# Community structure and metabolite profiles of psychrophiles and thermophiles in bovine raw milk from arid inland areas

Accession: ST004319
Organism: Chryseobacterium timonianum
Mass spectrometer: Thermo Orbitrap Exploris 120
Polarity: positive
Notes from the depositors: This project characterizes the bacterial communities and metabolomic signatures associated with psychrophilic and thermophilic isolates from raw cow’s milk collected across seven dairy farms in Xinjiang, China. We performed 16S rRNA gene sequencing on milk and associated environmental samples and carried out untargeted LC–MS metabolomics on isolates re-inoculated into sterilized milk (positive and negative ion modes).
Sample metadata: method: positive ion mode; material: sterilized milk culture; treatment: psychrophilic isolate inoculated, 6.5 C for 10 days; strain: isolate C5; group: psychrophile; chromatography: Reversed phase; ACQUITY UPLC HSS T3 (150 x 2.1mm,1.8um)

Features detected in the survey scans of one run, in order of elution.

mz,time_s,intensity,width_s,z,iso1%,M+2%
445.6373,248,2.0e5,19,-,-,-
414.7631,249,6.5e4,2,-,-,-
540.0303,249,4.9e4,13,-,-,-
628.3842,249,4.8e4,3,2,77,-
423.2764,249,1.7e5,3,2,37,-
429.2368,249,9.4e4,3,2,45,-
324.4211,249,8.9e4,5,-,-,-
446.3067,249,8.6e4,9,-,-,-
290.7923,249,8.3e4,16,-,-,-
363.4895,249,6.7e4,15,-,-,-
297.1818,250,7.0e4,5,-,-,-
298.2233,250,6.5e4,4,-,-,-
650.3973,250,5.1e4,3,2,54,-
182.1908,250,3.9e5,5,1,13,-
724.9678,250,7.2e4,18,2,78,-
436.7761,250,6.5e4,2,2,44,-
483.6483,250,5.5e4,14,-,-,-
445.2895,251,1.6e5,2,2,57,-
173.0788,251,6.9e4,38,-,-,-
281.1966,251,6.9e4,4,-,-,-
321.2231,251,6.7e4,3,2,44,-
483.9827,251,4.9e4,10,-,-,-
540.3646,251,4.8e4,12,-,-,-
467.3024,252,1.4e5,2,2,48,-
217.0533,252,5.5e4,2,-,-,-
140.0684,252,5.0e4,22,-,-,-
245.1389,252,9.1e4,2,-,-,-
241.2043,252,8.4e4,2,2,38,-
184.1337,253,6.3e4,3,-,-,-
220.1087,253,1.8e5,2,-,-,-
489.3158,253,1.3e5,2,2,61,-
194.1909,253,7.6e4,2,-,-,-
273.1681,254,2.9e5,5,1,11,-
469.3282,254,1.3e5,2,1,28,-
244.2159,254,8.1e4,3,2,27,-
125.0964,254,5.7e4,4,-,-,-
300.2787,254,3.3e5,3,2,44,-
251.1861,254,1.7e5,6,-,-,-
511.3288,254,1.3e5,2,2,50,-
200.5215,255,2.4e5,2,3,37,-
328.2144,255,7.0e4,2,-,-,-
533.3421,256,9.6e4,3,2,69,-
555.3551,256,1.0e5,3,2,62,-
140.0822,256,4.8e4,9,-,-,-
301.2859,257,9.9e4,3,1,24,-
280.1915,257,5.3e4,3,-,-,-
577.3686,257,8.3e4,2,2,60,-
313.1781,257,6.1e4,3,-,-,-
341.2446,257,5.8e4,2,1,21,-
521.3140,258,1.2e5,2,1,36,-
262.1809,258,8.9e4,3,1,25,-
229.1416,258,6.2e4,7,-,-,-
254.1081,258,5.6e4,3,2,35,-
253.1096,259,9.0e4,3,2,24,-
174.1857,259,2.3e5,2,1,9,-
599.3817,259,8.0e4,3,2,55,-
368.2455,259,7.6e4,2,1,24,-
621.3944,259,5.7e4,3,2,69,-
365.2421,259,5.2e4,2,-,-,-
109.1014,259,3.8e5,2,1,9,-
343.2601,259,5.5e4,2,-,-,-
216.1388,259,5.1e4,2,-,-,-
235.1730,260,6.5e4,2,-,-,-
643.4081,260,4.9e4,2,2,63,-
282.1496,260,6.4e4,2,1,30,-
317.0327,261,6.2e4,3,-,-,-
228.2327,261,5.6e4,3,-,-,-
113.0712,261,5.2e4,2,-,-,-
455.1901,261,3.5e5,2,1,22,5
173.0816,261,1.6e5,2,-,-,-
256.0602,261,8.2e4,3,-,-,-
234.1343,261,6.2e4,3,-,-,-
334.0354,261,5.8e4,2,-,-,-
262.2384,261,3.1e5,2,1,15,-
182.0453,262,3.4e5,2,1,9,-
234.2071,262,3.3e5,2,1,15,-
168.0296,262,6.4e4,3,-,-,-
487.3293,263,2.2e5,2,1,27,-
278.2334,263,2.1e5,2,-,-,-
284.0590,263,1.1e5,3,-,-,-
216.1964,263,9.0e4,2,-,-,-
306.2649,263,5.9e4,2,-,-,-
302.0209,263,5.5e4,3,-,-,-
493.6516,263,5.0e4,3,3,65,-
302.2123,264,1.4e5,2,1,18,-
251.1860,264,1.1e5,4,-,-,-
508.3269,264,5.2e4,3,3,80,-
127.0393,264,1.4e5,86,-,-,-
544.3146,264,3.5e5,2,1,34,6
523.0027,264,5.9e4,3,3,62,-
537.6781,265,5.0e4,3,-,-,-
552.3533,265,4.9e4,3,3,95,-
567.0288,266,5.5e4,2,3,67,-
473.2775,266,9.0e4,2,1,28,-
179.1072,266,4.8e4,7,-,-,-
219.1385,266,1.5e5,5,1,17,-
163.1333,266,1.2e5,4,-,-,-
901.9357,266,6.5e4,8,-,-,-
269.1368,266,5.4e4,4,-,-,-
185.1153,267,3.1e5,2,1,8,-
